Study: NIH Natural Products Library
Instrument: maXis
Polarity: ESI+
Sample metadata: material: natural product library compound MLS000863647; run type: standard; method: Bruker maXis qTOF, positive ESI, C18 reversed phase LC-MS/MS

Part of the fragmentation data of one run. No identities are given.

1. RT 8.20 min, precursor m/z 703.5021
158.971 (999), 479.261 (959), 700.422 (789), 226.956 (769), 591.382 (680), 241.910 (600), 225.904 (570), 700.543 (570), 700.633 (570), 701.892 (529), 356.077 (520), 700.964 (509), 250.892 (490), 267.013 (470), 532.369 (460), 156.955 (449), 236.998 (449), 374.156 (449), 646.697 (449), 449.295 (440), 560.124 (440), 433.775 (430), 699.879 (430), 322.174 (420), 372.178 (420), 619.461 (420), 699.132 (420), 701.537 (420)

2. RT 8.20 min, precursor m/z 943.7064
226.952 (999), 941.575 (708), 589.320 (518), 279.149 (509), 357.141 (481), 240.921 (454), 212.182 (436), 598.304 (427), 831.580 (427), 832.055 (418), 133.981 (409), 206.089 (409), 600.083 (409), 403.239 (400), 556.141 (400), 513.351 (390), 701.460 (390), 152.814 (381), 486.344 (381), 728.854 (381), 879.520 (372), 158.968 (363), 291.891 (363), 333.827 (363), 467.782 (363), 469.941 (363), 719.604 (363), 720.467 (363)

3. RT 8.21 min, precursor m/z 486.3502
486.357 (999), 374.231 (792), 262.105 (169), 375.237 (123), 154.098 (116), 138.973 (111), 263.105 (104), 124.931 (101), 184.900 (99), 255.223 (99), 172.119 (96), 244.105 (96), 347.227 (96), 222.905 (91), 284.815 (91), 357.141 (91), 340.217 (89), 371.350 (89), 167.072 (84), 376.241 (84), 234.215 (82), 443.257 (82), 374.313 (79), 402.164 (79), 123.120 (77), 135.993 (77), 203.082 (77), 215.792 (77)

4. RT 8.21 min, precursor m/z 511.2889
511.291 (999), 158.967 (436), 116.050 (394), 242.859 (321), 283.267 (300), 122.098 (268), 421.894 (268), 344.120 (258), 104.994 (247), 160.892 (247), 128.148 (242), 408.780 (242), 428.436 (237), 184.895 (226), 379.220 (226), 252.876 (221), 124.089 (210), 371.155 (210), 447.352 (210), 188.918 (205), 292.894 (205), 167.106 (200), 237.065 (195), 301.009 (195), 443.336 (179), 259.793 (174), 430.176 (168), 452.354 (163)

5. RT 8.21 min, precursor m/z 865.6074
865.620 (999), 265.960 (287), 226.955 (267), 158.968 (236), 178.116 (199), 561.108 (182), 283.136 (175), 360.693 (175), 557.893 (169), 242.926 (162), 604.410 (159), 610.404 (159), 832.428 (155), 254.149 (152), 471.089 (152), 475.111 (149), 358.142 (145), 364.730 (145), 861.563 (145), 282.865 (142), 351.047 (142), 798.612 (142), 821.388 (142), 197.973 (138), 320.868 (138), 439.153 (138), 301.216 (135), 328.806 (135)

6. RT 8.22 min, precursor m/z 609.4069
607.388 (999), 185.826 (768), 133.107 (743), 239.103 (640), 252.887 (628), 109.100 (614), 371.166 (614), 236.144 (602), 355.203 (602), 413.345 (602), 337.183 (589), 576.875 (576), 223.077 (563), 379.200 (563), 566.344 (563), 588.279 (563), 606.440 (563), 187.071 (551), 255.159 (551), 283.264 (551), 445.728 (551), 122.122 (525), 221.081 (525), 148.112 (512), 164.140 (512), 397.129 (512), 529.388 (512), 185.894 (500)

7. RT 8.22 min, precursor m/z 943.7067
943.720 (999), 158.965 (341), 719.462 (318), 831.593 (258), 226.955 (228), 832.599 (212), 385.290 (189), 333.841 (162), 465.147 (162), 359.892 (159), 439.160 (159), 207.142 (149), 699.537 (149), 319.269 (146), 329.250 (146), 397.222 (146), 854.514 (146), 929.175 (146), 437.185 (142), 551.775 (142), 924.558 (139), 432.168 (136), 123.941 (126), 347.911 (126), 389.871 (126), 515.916 (126), 432.868 (122), 674.461 (122)

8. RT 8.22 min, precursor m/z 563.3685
561.393 (999), 155.066 (339), 158.964 (333), 239.083 (326), 410.207 (326), 514.985 (320), 174.120 (313), 176.068 (294), 173.073 (281), 226.953 (281), 310.306 (274), 523.261 (274), 505.177 (268), 121.904 (261), 240.964 (261), 455.114 (261), 352.272 (241), 358.150 (241), 107.964 (235), 257.016 (235), 305.097 (235), 357.148 (235), 184.880 (228), 242.846 (228), 275.024 (228), 326.234 (222), 348.787 (215), 415.286 (215)

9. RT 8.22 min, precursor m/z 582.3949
582.401 (999), 158.959 (143), 226.952 (106), 548.367 (98), 579.409 (94), 184.890 (89), 296.904 (87), 173.152 (85), 183.104 (85), 282.952 (85), 550.322 (85), 580.397 (85), 497.276 (79), 284.256 (77), 488.712 (77), 107.966 (75), 243.939 (75), 282.288 (75), 474.161 (75), 158.977 (74), 360.020 (74), 580.686 (74), 198.940 (72), 266.837 (72), 516.404 (68), 302.150 (66), 302.212 (66), 381.218 (64)

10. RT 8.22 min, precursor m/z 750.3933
709.378 (999), 711.381 (517), 712.384 (428), 413.255 (372), 710.389 (322), 304.976 (254), 711.438 (229), 492.813 (220), 210.039 (207), 343.127 (203), 104.103 (199), 401.211 (199), 693.348 (199), 696.335 (199), 391.291 (195), 318.220 (190), 147.005 (186), 268.009 (186), 321.227 (186), 401.367 (186), 528.116 (186), 707.561 (186), 248.088 (182), 256.956 (182), 653.405 (182), 216.922 (178), 694.298 (178), 687.654 (174)

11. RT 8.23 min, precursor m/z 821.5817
819.076 (999), 275.123 (878), 721.330 (878), 415.798 (861), 682.410 (844), 466.325 (827), 710.663 (827), 217.832 (810), 158.960 (792), 243.945 (775), 252.885 (758), 192.940 (741), 553.774 (741), 817.675 (741), 750.032 (724), 197.973 (689), 665.391 (689), 337.847 (672), 472.236 (672), 322.167 (655), 437.173 (655), 485.313 (655), 204.134 (637), 215.240 (637), 339.315 (637), 574.297 (637), 670.473 (637), 686.424 (637)

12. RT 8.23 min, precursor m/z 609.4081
283.266 (999), 606.400 (769), 283.296 (523), 583.424 (452), 595.330 (420), 190.111 (412), 294.170 (404), 329.243 (380), 170.941 (372), 255.236 (372), 355.057 (372), 122.093 (364), 147.063 (357), 207.030 (357), 214.085 (357), 284.267 (357), 184.903 (349), 264.178 (349), 369.206 (349), 317.011 (341), 378.833 (333), 216.899 (325), 327.310 (325), 441.225 (325), 226.949 (317), 274.747 (317), 282.285 (317), 295.182 (317)

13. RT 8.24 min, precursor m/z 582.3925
579.368 (999), 509.297 (787), 575.867 (757), 99.063 (727), 580.397 (727), 107.081 (712), 184.894 (712), 211.018 (712), 133.100 (681), 250.180 (666), 311.254 (666), 509.207 (666), 226.957 (651), 255.232 (651), 355.166 (651), 138.905 (636), 507.264 (621), 522.497 (621), 158.977 (606), 499.352 (606), 177.090 (591), 217.841 (576), 284.848 (576), 260.934 (560), 579.656 (560), 133.984 (530), 222.121 (530), 398.208 (515)

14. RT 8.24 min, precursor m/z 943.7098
943.713 (999), 831.606 (316), 607.353 (230), 226.954 (218), 158.964 (200), 429.958 (170), 433.241 (170), 407.254 (167), 281.946 (161), 504.775 (158), 243.930 (155), 379.907 (152), 928.740 (152), 371.161 (149), 478.215 (146), 699.443 (143), 265.964 (140), 307.086 (140), 401.156 (137), 333.228 (134), 227.958 (131), 265.873 (128), 676.485 (128), 566.454 (125), 268.857 (122), 405.381 (122), 849.265 (122), 940.627 (122)

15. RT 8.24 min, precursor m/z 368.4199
99.130 (999), 354.180 (999), 132.990 (862), 268.260 (822), 308.322 (803), 336.144 (803), 324.339 (764), 342.940 (744), 182.889 (627), 254.194 (607), 282.886 (509), 218.152 (470), 366.348 (451), 366.809 (431), 184.886 (372), 185.005 (274)

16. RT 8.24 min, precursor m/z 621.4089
340.353 (999), 618.477 (938), 579.340 (827), 619.428 (790), 309.295 (740), 278.146 (679), 619.576 (642), 567.393 (629), 419.234 (617), 584.352 (617), 200.941 (592), 158.967 (580), 353.139 (580), 200.862 (543), 249.988 (518), 267.111 (518), 357.175 (518), 226.950 (506), 162.132 (494), 513.275 (494), 330.255 (481), 390.284 (481), 619.372 (481), 242.862 (469), 369.237 (469), 177.121 (456), 338.341 (456), 571.368 (456)

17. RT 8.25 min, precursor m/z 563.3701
561.389 (999), 281.293 (709), 560.374 (572), 226.953 (500), 107.969 (475), 560.431 (451), 532.871 (403), 561.822 (395), 184.887 (363), 282.876 (363), 158.964 (347), 405.224 (339), 310.314 (330), 315.150 (330), 282.277 (322), 369.237 (322), 560.520 (306), 561.864 (306), 162.883 (298), 108.080 (290), 273.169 (282), 314.172 (282), 449.245 (282), 134.997 (274), 173.079 (274), 512.617 (274), 529.339 (274), 351.940 (266)

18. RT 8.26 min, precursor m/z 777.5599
775.551 (999), 226.955 (813), 413.278 (746), 489.801 (733), 246.852 (666), 331.305 (666), 774.502 (653), 532.858 (640), 158.960 (600), 343.165 (600), 695.324 (600), 155.960 (586), 171.926 (586), 441.305 (586), 154.888 (573), 362.943 (573), 389.161 (559), 594.156 (559), 175.038 (546), 199.129 (546), 382.157 (533), 403.228 (520), 243.936 (506), 380.191 (506), 389.232 (506), 438.390 (506), 244.914 (493), 459.261 (493)

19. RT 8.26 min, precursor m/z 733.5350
733.545 (999), 644.257 (66), 370.405 (63), 731.508 (59), 453.347 (54), 327.073 (51), 359.195 (50), 269.861 (48), 729.867 (48), 243.943 (46), 464.003 (46), 158.973 (45), 226.949 (45), 400.241 (45), 458.822 (45), 493.283 (45), 321.229 (44), 665.238 (44), 159.123 (42), 256.906 (42), 695.744 (42), 304.967 (41), 331.037 (41), 331.878 (41), 340.171 (41), 374.874 (40), 516.166 (40), 427.339 (39)

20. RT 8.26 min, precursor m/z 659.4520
659.458 (999), 223.144 (752), 269.153 (679), 334.139 (453), 599.444 (453), 465.325 (448), 547.349 (376), 177.122 (360), 335.275 (340), 110.074 (314), 578.456 (309), 321.215 (299), 140.123 (288), 600.427 (288), 139.121 (283), 417.280 (283), 418.290 (283), 184.982 (273), 373.164 (273), 373.238 (273), 225.170 (263), 389.201 (263), 159.970 (252), 223.174 (242), 256.134 (232), 319.117 (232), 333.148 (227), 657.368 (227)

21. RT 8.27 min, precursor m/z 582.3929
582.400 (999), 158.964 (228), 283.273 (171), 184.901 (157), 186.082 (148), 360.233 (146), 468.266 (137), 105.906 (134), 342.200 (134), 107.967 (131), 553.288 (131), 243.129 (126), 557.331 (126), 140.845 (120), 150.904 (120), 537.098 (120), 312.316 (106), 435.408 (106), 501.383 (106), 181.085 (103), 580.640 (103), 563.551 (100), 165.956 (97), 543.301 (97), 579.390 (97), 282.275 (94), 580.573 (94), 249.118 (91)

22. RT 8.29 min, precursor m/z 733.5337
733.541 (999), 226.949 (170), 240.847 (107), 362.317 (98), 284.784 (94), 120.983 (89), 225.077 (89), 648.876 (87), 665.037 (85), 177.161 (83), 681.303 (83), 730.549 (83), 265.951 (81), 216.920 (80), 617.304 (80), 420.784 (78), 184.884 (76), 337.832 (76), 682.993 (74), 150.122 (72), 376.451 (72), 211.102 (68), 513.948 (68), 547.451 (68), 731.476 (68), 730.506 (67), 330.244 (65), 320.847 (61)

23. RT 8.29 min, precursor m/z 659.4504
659.460 (999), 547.341 (960), 600.439 (862), 465.325 (617), 417.297 (607), 334.155 (529), 487.317 (509), 599.450 (500), 353.225 (490), 446.280 (490), 333.157 (480), 234.116 (470), 657.064 (470), 320.850 (460), 530.347 (460), 253.145 (450), 305.150 (450), 306.121 (450), 307.121 (450), 350.187 (450), 107.966 (441), 331.203 (441), 273.123 (431), 335.256 (431), 386.230 (421), 307.211 (411), 443.250 (411), 205.133 (401)

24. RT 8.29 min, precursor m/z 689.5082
689.517 (999), 686.445 (100), 153.919 (59), 610.479 (55), 306.219 (50), 419.312 (50), 622.383 (47), 183.086 (46), 687.431 (46), 506.436 (45), 647.382 (44), 311.297 (43), 329.272 (42), 341.044 (42), 351.059 (42), 352.157 (42), 401.268 (41), 424.327 (41), 472.413 (40), 284.099 (39), 659.337 (39), 236.169 (38), 543.296 (37), 497.317 (36), 619.409 (36), 687.223 (36), 158.969 (36), 437.815 (36)

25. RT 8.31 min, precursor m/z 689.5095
689.514 (999), 687.445 (114), 686.456 (90), 687.931 (88), 685.563 (74), 190.990 (70), 350.272 (68), 265.970 (67), 371.170 (67), 287.156 (66), 591.668 (66), 309.980 (63), 481.309 (63), 216.927 (61), 625.245 (59), 361.025 (58), 687.592 (58), 441.716 (56), 443.316 (56), 633.148 (54), 687.545 (54), 253.097 (53), 255.242 (52), 348.282 (52), 671.132 (52), 295.099 (50), 299.192 (50), 534.244 (48)

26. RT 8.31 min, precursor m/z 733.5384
733.539 (999), 158.965 (277), 650.427 (213), 129.990 (209), 397.207 (201), 700.838 (190), 261.960 (186), 539.363 (186), 731.155 (179), 198.861 (175), 471.893 (175), 401.945 (171), 391.251 (167), 509.327 (167), 627.947 (167), 284.813 (163), 432.768 (160), 686.450 (156), 457.354 (144), 231.209 (140), 573.414 (140), 226.955 (137), 326.813 (133), 731.559 (129), 731.596 (125), 569.280 (122), 648.571 (122), 731.471 (122)

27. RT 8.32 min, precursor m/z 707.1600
707.167 (999), 705.502 (354), 704.510 (257), 371.149 (253), 209.031 (213), 301.220 (172), 396.430 (172), 99.045 (165), 282.059 (165), 296.866 (165), 252.883 (162), 546.328 (159), 142.940 (155), 264.909 (155), 301.144 (152), 337.857 (152), 158.966 (149), 295.154 (149), 311.296 (145), 355.236 (145), 552.341 (142), 136.086 (138), 226.957 (135), 285.119 (135), 165.087 (132), 455.305 (132), 267.088 (128), 382.911 (128)

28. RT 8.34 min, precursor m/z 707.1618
197.049 (999), 265.084 (963), 151.045 (909), 225.049 (909), 218.918 (890), 223.063 (890), 705.365 (890), 129.986 (799), 371.153 (799), 184.890 (781), 326.906 (763), 285.008 (727), 680.060 (727), 705.552 (708), 226.952 (691), 292.285 (691), 482.435 (691), 534.846 (691), 559.431 (691), 328.322 (672), 505.359 (672), 177.052 (636), 297.885 (636), 374.101 (636), 452.248 (636), 705.482 (636), 217.039 (618), 355.285 (618)

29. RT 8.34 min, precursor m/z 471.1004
172.114 (999), 116.053 (671), 184.886 (225), 173.117 (206), 469.397 (165), 173.077 (147), 129.989 (126), 430.296 (124), 128.146 (121), 268.719 (119), 283.786 (116), 286.033 (116), 174.112 (114), 287.031 (114), 228.156 (111), 432.308 (111), 123.122 (95), 252.062 (93), 284.820 (93), 469.336 (93), 118.050 (90), 270.029 (90), 289.786 (90), 468.432 (85), 107.099 (83), 117.048 (83), 319.215 (83), 469.368 (83)

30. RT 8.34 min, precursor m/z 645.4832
307.232 (999), 643.926 (782), 611.402 (730), 643.434 (717), 436.452 (679), 132.992 (666), 580.901 (640), 415.808 (628), 607.363 (628), 482.143 (615), 603.460 (615), 615.740 (615), 218.917 (602), 642.422 (602), 358.149 (589), 184.892 (576), 335.352 (576), 498.417 (576), 624.568 (564), 220.067 (551), 265.970 (551), 312.336 (551), 558.927 (538), 317.163 (525), 474.161 (525), 643.469 (525), 135.003 (513), 277.190 (513)

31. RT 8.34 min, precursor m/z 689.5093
689.516 (999), 686.430 (456), 687.479 (375), 686.963 (258), 128.958 (225), 294.227 (215), 246.079 (208), 300.056 (188), 460.202 (181), 140.080 (171), 350.827 (171), 603.979 (171), 118.975 (168), 667.717 (168), 158.970 (164), 243.939 (164), 604.409 (164), 354.265 (161), 216.922 (158), 164.074 (154), 141.050 (151), 309.276 (148), 427.361 (148), 341.165 (144), 588.259 (144), 251.084 (141), 381.109 (141), 129.988 (137)

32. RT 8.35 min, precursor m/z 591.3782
591.383 (999), 589.399 (586), 479.261 (241), 107.967 (207), 589.438 (194), 214.073 (175), 503.335 (175), 101.057 (172), 211.073 (169), 167.071 (163), 109.061 (157), 321.862 (153), 415.103 (153), 165.061 (147), 168.077 (147), 281.297 (147), 588.422 (147), 193.046 (144), 309.314 (144), 369.148 (144), 371.235 (144), 122.097 (141), 253.880 (141), 310.324 (141), 407.209 (141), 200.865 (138), 269.134 (138), 341.201 (138)

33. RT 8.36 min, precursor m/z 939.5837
939.595 (999), 219.176 (77), 661.410 (66), 662.402 (60), 831.587 (45), 640.414 (34), 639.443 (29), 401.230 (27), 220.178 (25), 226.955 (25), 243.939 (25), 158.967 (24), 301.177 (21), 607.346 (21), 719.486 (21), 631.398 (20), 632.406 (19), 754.145 (19), 832.596 (19), 274.113 (18), 533.843 (18), 129.984 (18), 380.791 (18), 363.954 (17), 415.168 (17), 662.876 (17), 163.116 (17), 250.016 (17)

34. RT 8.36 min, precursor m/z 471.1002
172.115 (999), 116.054 (370), 173.122 (340), 469.385 (240), 286.042 (232), 128.146 (213), 117.059 (210), 158.014 (191), 136.111 (187), 130.987 (183), 129.986 (180), 172.056 (180), 468.824 (168), 382.241 (165), 433.352 (165), 133.979 (157), 373.205 (157), 119.057 (146), 437.938 (146), 168.031 (142), 204.084 (135), 303.136 (135), 166.029 (131), 378.785 (131), 175.849 (127), 335.126 (127), 239.852 (123), 389.136 (123)

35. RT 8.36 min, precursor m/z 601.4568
601.466 (999), 598.405 (142), 421.260 (141), 599.409 (130), 533.600 (95), 200.873 (90), 599.374 (89), 118.093 (79), 211.093 (79), 348.107 (77), 149.024 (75), 385.172 (75), 495.830 (74), 226.946 (72), 240.198 (72), 158.961 (70), 170.155 (70), 261.152 (70), 594.406 (70), 309.126 (69), 543.911 (69), 107.970 (67), 226.847 (67), 562.386 (67), 429.672 (65), 503.312 (65), 255.127 (64), 307.096 (64)

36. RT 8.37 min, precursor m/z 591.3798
589.426 (999), 588.420 (848), 103.027 (492), 481.276 (472), 545.453 (424), 371.161 (397), 173.081 (383), 554.379 (383), 306.033 (363), 211.061 (356), 167.070 (342), 218.908 (342), 229.072 (342), 332.214 (322), 576.305 (322), 177.084 (315), 184.889 (315), 280.207 (315), 281.310 (315), 251.128 (308), 318.870 (308), 569.018 (308), 393.905 (301), 574.071 (301), 419.233 (294), 483.282 (294), 273.149 (287), 381.300 (281)

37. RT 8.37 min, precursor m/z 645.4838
642.542 (999), 226.952 (904), 313.230 (856), 641.811 (856), 609.352 (809), 642.420 (809), 242.966 (793), 284.261 (729), 487.318 (729), 642.951 (729), 641.417 (698), 641.952 (698), 252.882 (682), 239.181 (666), 642.912 (666), 129.984 (650), 274.120 (650), 283.266 (650), 528.398 (634), 643.514 (634), 153.163 (619), 311.141 (619), 341.308 (619), 501.095 (619), 643.390 (619), 371.155 (603), 555.840 (603), 593.445 (603)

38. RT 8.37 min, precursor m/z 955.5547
955.557 (999), 243.939 (309), 953.659 (264), 320.863 (201), 735.455 (201), 226.961 (191), 460.855 (191), 354.898 (180), 259.921 (177), 334.802 (170), 326.093 (160), 558.861 (160), 283.307 (156), 458.913 (156), 479.842 (156), 551.167 (156), 345.228 (153), 397.924 (153), 547.444 (153), 275.010 (149), 952.144 (149), 702.540 (146), 123.936 (142), 429.280 (142), 537.385 (142), 763.504 (142), 295.232 (139), 533.324 (139)

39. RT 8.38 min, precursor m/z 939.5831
939.594 (999), 831.598 (192), 219.178 (183), 719.463 (110), 362.928 (102), 401.973 (91), 832.585 (87), 376.936 (84), 937.663 (81), 607.359 (78), 631.416 (78), 175.952 (76), 265.970 (76), 443.927 (76), 307.075 (73), 325.820 (73), 838.618 (73), 896.375 (73), 661.404 (71), 130.944 (70), 369.209 (70), 351.043 (68), 587.058 (68), 250.180 (67), 135.036 (65), 419.877 (65), 537.926 (65), 711.335 (65)

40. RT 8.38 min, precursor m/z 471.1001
172.114 (999), 116.055 (319), 469.384 (294), 157.080 (97), 128.105 (93), 306.124 (93), 129.989 (91), 174.127 (88), 118.052 (84), 184.888 (82), 432.147 (82), 140.146 (80), 117.053 (78), 125.997 (78), 331.119 (76), 128.145 (75), 142.068 (75), 173.118 (71), 294.019 (71), 427.760 (67), 245.075 (65), 330.171 (65), 286.044 (63), 309.175 (63), 452.189 (63), 278.175 (61), 288.033 (61), 413.248 (58)

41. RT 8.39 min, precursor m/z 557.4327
557.438 (999), 554.369 (87), 107.097 (86), 179.118 (84), 513.409 (80), 554.297 (79), 218.926 (74), 411.877 (74), 156.104 (70), 423.203 (70), 475.744 (70), 522.255 (69), 377.230 (67), 554.875 (67), 422.794 (66), 226.952 (63), 297.253 (63), 306.092 (63), 266.220 (61), 555.878 (61), 201.107 (60), 225.067 (60), 171.107 (59), 311.278 (59), 283.264 (57), 471.322 (57), 547.542 (57), 553.885 (57)

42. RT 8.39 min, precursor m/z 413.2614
371.160 (999), 166.923 (568), 343.142 (500), 387.218 (420), 147.099 (386), 150.132 (386), 175.960 (386), 301.130 (375), 160.115 (352), 116.986 (340), 189.009 (329), 224.032 (329), 372.152 (318), 411.312 (307), 319.699 (125), 372.984 (57)

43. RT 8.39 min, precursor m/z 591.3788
213.074 (999), 591.383 (687), 589.429 (487), 533.373 (452), 588.420 (307), 184.884 (278), 285.149 (278), 371.158 (243), 229.086 (230), 235.102 (230), 393.281 (226), 136.048 (222), 543.405 (222), 282.293 (218), 214.082 (209), 478.309 (209), 588.525 (209), 140.080 (205), 419.221 (205), 310.327 (201), 107.050 (196), 281.304 (196), 515.400 (196), 554.363 (196), 177.060 (192), 351.148 (192), 421.257 (192), 588.536 (192)

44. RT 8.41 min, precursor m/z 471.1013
469.386 (999), 172.116 (908), 116.053 (448), 173.120 (170), 119.858 (156), 471.100 (153), 107.099 (129), 130.066 (127), 204.088 (127), 469.239 (122), 117.057 (115), 339.747 (113), 172.095 (108), 287.031 (108), 469.318 (105), 172.033 (101), 175.132 (101), 130.157 (98), 318.153 (98), 242.979 (96), 174.117 (93), 369.255 (93), 210.075 (91), 267.087 (91), 129.987 (89), 286.034 (89), 389.313 (86), 116.084 (81)

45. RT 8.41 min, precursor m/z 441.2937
121.066 (999), 129.984 (961), 316.164 (923), 241.059 (904), 242.849 (886), 352.686 (848), 387.199 (848), 388.175 (829), 122.102 (810), 189.014 (810), 186.016 (791), 438.251 (773), 132.108 (716), 290.115 (716), 218.187 (679), 315.174 (679), 173.086 (641), 311.296 (641), 371.147 (641), 392.311 (566), 176.023 (528), 133.847 (452), 339.659 (302), 317.237 (264), 122.166 (151), 324.061 (94), 394.280 (94)

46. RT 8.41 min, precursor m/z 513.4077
513.410 (999), 429.306 (174), 116.054 (157), 439.932 (144), 450.713 (144), 173.123 (141), 370.886 (132), 374.052 (132), 226.883 (130), 508.223 (127), 510.854 (127), 284.313 (124), 283.116 (119), 217.802 (116), 275.783 (108), 118.134 (102), 379.724 (102), 158.960 (99), 242.855 (99), 128.947 (97), 226.955 (97), 250.999 (94), 408.801 (94), 476.804 (91), 511.377 (91), 310.843 (86), 369.209 (86), 103.017 (83)

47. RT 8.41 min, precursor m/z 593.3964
591.385 (999), 593.396 (593), 193.050 (330), 590.416 (274), 479.265 (255), 196.084 (248), 167.072 (233), 177.129 (225), 533.390 (207), 590.584 (207), 421.246 (195), 310.316 (192), 358.752 (192), 183.072 (188), 309.136 (184), 534.359 (184), 583.375 (180), 195.061 (176), 584.428 (176), 531.372 (173), 456.525 (169), 194.116 (158), 357.250 (158), 202.858 (154), 309.325 (154), 211.055 (150), 278.168 (150), 545.402 (150)

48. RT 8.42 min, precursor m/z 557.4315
554.886 (999), 184.891 (962), 555.356 (936), 555.432 (924), 331.181 (774), 425.286 (686), 555.305 (662), 240.183 (649), 300.167 (637), 313.230 (637), 555.554 (637), 554.279 (612), 321.160 (587), 332.279 (574), 554.391 (574), 357.133 (562), 252.917 (549), 541.422 (549), 129.991 (487), 284.810 (474), 521.945 (474), 135.001 (449), 241.047 (437), 226.958 (425), 239.092 (425), 514.501 (425), 544.134 (425), 141.052 (412)

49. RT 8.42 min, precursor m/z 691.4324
251.090 (999), 205.088 (683), 689.508 (602), 688.463 (367), 177.093 (250), 631.420 (250), 233.082 (244), 632.420 (223), 579.311 (214), 580.352 (205), 325.169 (202), 216.146 (196), 223.104 (190), 177.901 (178), 269.092 (178), 159.077 (175), 119.053 (156), 407.174 (156), 158.965 (153), 234.095 (153), 307.153 (150), 516.345 (150), 261.097 (147), 669.699 (147), 689.121 (147), 404.205 (144), 655.660 (144), 128.956 (141)

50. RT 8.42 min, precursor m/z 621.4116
621.417 (999), 340.356 (269), 619.441 (222), 582.904 (218), 618.454 (204), 467.188 (200), 309.322 (190), 310.332 (186), 128.954 (179), 307.093 (179), 265.950 (175), 618.515 (168), 228.003 (158), 423.142 (158), 579.320 (158), 282.849 (154), 267.156 (147), 313.184 (147), 525.361 (143), 577.773 (143), 311.289 (136), 512.062 (136), 135.005 (132), 212.237 (132), 391.196 (132), 618.391 (132), 145.962 (129), 435.933 (129)

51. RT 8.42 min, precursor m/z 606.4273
276.163 (999), 283.268 (974), 322.167 (950), 158.962 (913), 604.459 (888), 310.320 (826), 603.396 (814), 175.098 (715), 604.664 (715), 240.957 (703), 107.052 (679), 223.925 (654), 280.154 (629), 604.390 (617), 189.132 (567), 282.276 (567), 442.147 (567), 252.161 (555), 411.688 (555), 252.872 (543), 281.287 (543), 377.199 (543), 216.143 (530), 176.113 (506), 437.235 (506), 604.620 (506), 136.081 (493), 246.123 (493)
